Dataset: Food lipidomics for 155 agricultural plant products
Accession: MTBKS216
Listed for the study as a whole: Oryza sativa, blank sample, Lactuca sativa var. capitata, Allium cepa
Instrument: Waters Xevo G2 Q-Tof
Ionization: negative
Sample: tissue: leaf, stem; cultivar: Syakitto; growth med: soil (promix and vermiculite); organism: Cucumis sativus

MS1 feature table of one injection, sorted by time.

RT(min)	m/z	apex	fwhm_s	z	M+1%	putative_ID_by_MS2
3.38	848.567	1.8e3	5	-	-
3.40	839.499	3.4e4	4	1	55
3.40	967.564	5.6e3	4	1	49
3.40	771.521	1.1e3	5	-	-
3.41	855.504	8.6e3	5	1	44	PI 36:5, C45H77O13P [M-H]-
3.45	955.564	2.4e3	5	1	58
3.45	789.486	8.7e2	6	1	60
3.46	827.506	1.5e3	3	1	50
3.46	945.534	1.0e3	2	-	-
3.46	808.512	9.8e2	4	-	-
3.46	816.538	3.8e3	2	-	-
3.46	997.553	1.3e3	3	1	99
3.46	829.490	1.1e3	3	1	42
3.47	865.515	7.9e3	2	1	49
3.47	817.527	2.4e3	2	-	-
3.47	738.511	1.7e3	3	-	-
3.47	178.844	1.5e3	31	-	-
3.47	888.601	1.0e3	4	-	-
3.47	730.511	8.9e2	2	1	23
3.48	800.548	2.4e3	7	1	39
3.48	739.505	1.1e3	4	-	-
3.49	705.453	2.3e4	4	1	45	*OCC(COP(=O)(O)OC)O* with * = 2 chains, 36:6 in total, C40H67O8P [M-H]-
3.51	819.513	4.3e3	5	-	-
3.51	791.494	2.8e3	13	1	48
3.53	981.581	3.3e5	7	1	57
3.53	815.500	3.2e5	5	1	49
3.53	935.575	1.6e4	7	1	65
3.53	995.596	1.1e4	6	1	56
3.57	741.473	3.7e4	9	1	39
3.57	831.505	2.9e4	8	1	44	PI 34:3, C43H77O13P [M-H]-
3.60	822.532	8.1e4	10	1	55	PC 36:6, C44H76NO8P [M+HCOO]-
3.60	772.514	1.1e3	12	-	-
3.60	763.509	1.0e3	8	-	-
3.64	734.480	4.5e4	5	1	46	PE 36:6, C41H70NO8P [M-H]-
3.64	957.585	7.6e3	5	1	55
3.64	693.457	8.8e2	10	-	-
3.66	743.489	6.5e4	6	1	44	PG 34:3, C40H73O10P [M-H]-
3.66	805.513	5.9e3	6	-	-
3.66	1487.985	5.1e3	8	-	-
3.66	829.520	3.1e3	8	1	37
3.66	717.477	1.7e3	6	-	-
3.66	843.417	1.5e3	8	-	-
3.66	1512.009	7.9e2	13	-	-
3.68	817.516	2.5e4	5	1	53
3.68	707.469	1.6e4	6	1	52	C40H68O8P-
3.68	765.529	8.3e2	8	-	-
3.68	669.452	8.0e2	10	-	-
3.71	983.600	1.3e4	9	-	-
3.71	793.516	3.0e3	9	-	-
3.71	769.503	1.1e3	14	-	-
3.74	681.450	2.1e3	5	1	51
3.77	759.545	4.7e4	6	-	-
3.77	712.537	3.6e4	6	-	-	C40H74NO9-
3.77	873.521	9.5e2	6	-	-
3.81	819.527	1.1e6	8	1	49
3.81	1595.056	1.8e4	9	1	52
3.81	824.546	1.7e4	10	1	48	PC 36:5, C44H78NO8P [M+HCOO]-
3.81	773.525	1.1e4	10	-	-
3.81	1548.047	5.0e3	6	-	-
3.81	1599.070	3.2e3	8	1	85
3.81	1521.035	2.9e3	6	1	41
3.84	683.468	4.3e4	12	1	43	*OCC(COP(=O)(O)OC)O* with * = 2 chains, 34:3 in total, C38H69O8P [M-H]-
3.84	736.496	1.6e4	12	1	42	PE 36:5, C41H72NO8P [M-H]-
3.84	843.534	1.6e4	8	1	55
3.84	1458.999	6.7e3	16	-	-
3.84	859.538	3.5e3	6	-	-
3.87	959.597	1.0e5	6	1	58
3.87	719.489	4.1e4	6	1	46
3.87	709.483	4.2e3	8	1	44
3.87	974.616	1.9e3	6	-	-
3.90	795.529	2.3e4	12	-	-
3.94	745.504	8.3e4	8	1	44	C40H74O10P-
3.94	1492.010	7.8e3	10	-	-
3.94	985.612	7.6e3	6	-	-
3.94	1494.016	3.4e3	18	-	-
3.94	1557.094	1.7e3	10	-	-
3.94	1503.063	1.1e3	12	1	56
3.94	771.521	9.0e2	12	-	-
3.98	800.546	8.1e4	8	1	46	PC 34:3, C42H78NO8P [M+HCOO]-
3.98	722.507	1.7e4	8	1	22
3.98	1469.039	4.8e3	10	-	-
3.98	1499.050	1.7e3	8	1	49
3.98	1522.042	1.5e3	8	-	-
3.98	1444.013	1.4e3	12	-	-
3.98	814.555	1.0e3	12	-	-
4.01	713.498	5.4e4	8	-	-
4.01	821.544	3.2e4	8	1	53
4.01	838.540	1.9e3	12	1	73
4.01	1495.053	1.5e3	6	-	-
4.04	747.519	5.6e4	8	1	33	PG 34:1, C40H77O10P [M-H]-
4.04	826.562	1.4e4	9	1	50
4.04	685.483	1.2e4	9	1	48	C38H70O8P-
4.04	1496.043	4.2e3	8	1	91
4.04	1462.027	2.4e3	10	1	55
4.04	847.441	2.0e3	19	1	43
4.04	1434.008	1.8e3	12	1	94
4.04	861.552	9.2e2	8	-	-
4.07	738.509	9.6e3	8	1	37	PE 36:4, C41H74NO8P [M-H]-
4.11	847.562	9.5e3	4	1	60
4.11	659.465	2.1e3	11	-	-
4.11	776.544	1.8e3	7	1	34
4.13	688.493	1.6e3	6	1	70
4.13	873.567	1.0e3	9	-	-
4.14	871.561	3.2e3	5	-	-
4.14	735.520	1.9e3	5	-	-
4.14	852.574	1.4e3	8	1	51
4.14	158.976	1.1e3	8	-	-
4.16	797.543	4.7e4	5	1	47
4.16	814.537	1.4e4	5	1	42
4.16	787.514	7.0e3	5	1	45
4.16	711.497	4.3e3	8	-	-
4.16	912.525	2.5e3	5	-	-
4.16	836.560	1.9e3	7	-	-
4.16	918.654	1.7e3	4	-	-
4.16	1555.107	1.6e3	5	-	-
4.16	790.517	1.4e3	8	-	-
4.16	811.566	9.4e2	5	-	-
4.19	802.562	3.5e4	8	1	50
4.19	1500.057	4.2e3	6	1	78
4.19	1467.056	3.6e3	5	-	-
4.19	1469.049	1.7e3	6	-	-
4.19	661.488	1.4e3	8	-	-
4.19	1465.047	1.2e3	10	-	-
4.21	714.509	4.8e4	7	1	43	PE 34:2, C39H74NO8P [M-H]-
4.21	747.519	3.9e4	7	1	43	PG 34:1, C40H77O10P [M-H]-
4.21	1463.027	1.6e3	9	-	-
4.25	823.559	2.7e4	6	1	52
4.25	987.628	6.4e3	6	1	56
4.25	1526.081	2.4e3	5	-	-
4.25	1493.072	1.8e3	6	1	70
4.25	1528.091	1.1e3	5	1	69
4.27	840.551	3.6e3	7	1	33
4.27	687.498	2.4e3	8	1	51
4.27	813.531	1.8e3	6	-	-
4.31	1501.080	3.2e3	5	-	-
4.31	849.464	2.5e3	7	-	-
4.32	749.534	3.8e4	6	1	46	PG 34:0, C40H79O10P [M-H]-
4.32	963.626	8.6e2	7	-	-
4.32	1533.102	8.4e2	8	-	-
4.32	819.541	7.9e2	12	-	-
4.34	849.572	2.1e3	4	1	46
4.34	850.587	1.0e3	6	-	-
4.38	740.526	1.9e4	5	1	40
4.38	1524.098	9.5e2	8	1	77
4.38	180.842	8.0e2	35	-	-
4.39	828.577	2.3e4	7	1	48
4.39	816.558	2.2e3	6	1	33
4.39	775.555	1.0e3	5	1	56
4.39	109.040	8.6e2	12	-	-
4.39	812.550	8.0e2	9	-	-
4.41	799.559	6.1e3	5	-	-
4.41	713.514	2.5e3	6	-	-
4.41	789.531	1.1e3	5	-	-
4.41	837.570	9.2e2	6	-	-
4.41	100.935	8.0e2	12	-	-
4.43	766.544	1.7e3	5	-	-
4.43	970.526	8.0e2	3	-	-
4.44	804.577	4.8e3	15	1	45
4.45	989.535	1.5e3	5	-	-
4.45	939.512	9.8e2	4	-	-
4.47	931.488	2.9e3	5	1	76
4.47	716.525	2.6e3	8	1	42
4.49	951.513	4.8e5	5	1	74
4.49	965.529	1.2e4	5	1	81
4.49	952.269	9.8e2	5	-	-
4.49	1001.536	8.8e2	8	1	91
4.49	1096.387	8.2e2	5	-	-
4.49	197.808	8.1e2	7	-	-
4.51	953.693	1.9e3	7	-	-
4.51	1002.547	9.7e2	9	-	-
4.53	941.486	2.6e3	7	1	63
4.54	1065.491	4.6e3	8	1	105
4.54	969.509	3.9e3	10	-	-
4.54	989.546	1.9e3	5	-	-
4.54	195.811	1.1e3	9	-	-
4.54	971.519	1.0e3	9	-	-
4.54	1014.532	8.1e2	8	-	-
4.56	990.534	2.8e3	10	1	75
4.56	1013.542	1.0e3	13	1	92
4.58	740.537	1.1e3	5	1	23
4.60	825.574	6.2e3	5	1	57
4.60	946.669	1.6e3	7	1	46
4.60	815.544	1.6e3	3	-	-
4.60	739.530	8.9e2	7	-	-
4.60	842.576	1.6e3	6	1	72
4.60	689.515	1.3e3	6	-	-
4.60	1012.535	1.1e3	8	-	-
4.60	843.565	8.4e2	7	-	-
4.63	742.542	7.0e3	5	1	47
4.63	1015.657	1.9e3	4	1	48
4.65	830.592	1.1e4	8	1	54	PC 36:2, C44H84NO8P [M+HCOO]-
4.65	851.593	1.3e3	6	1	67
4.65	800.546	1.0e3	10	-	-
4.65	847.586	8.6e2	4	1	55
4.66	820.559	9.3e2	7	-	-
4.66	158.977	8.0e2	6	-	-
4.68	425.399	1.1e3	2	-	-
4.69	581.528	2.8e3	4	1	44
4.70	933.502	2.0e3	6	1	69
4.70	801.560	1.5e3	5	-	-
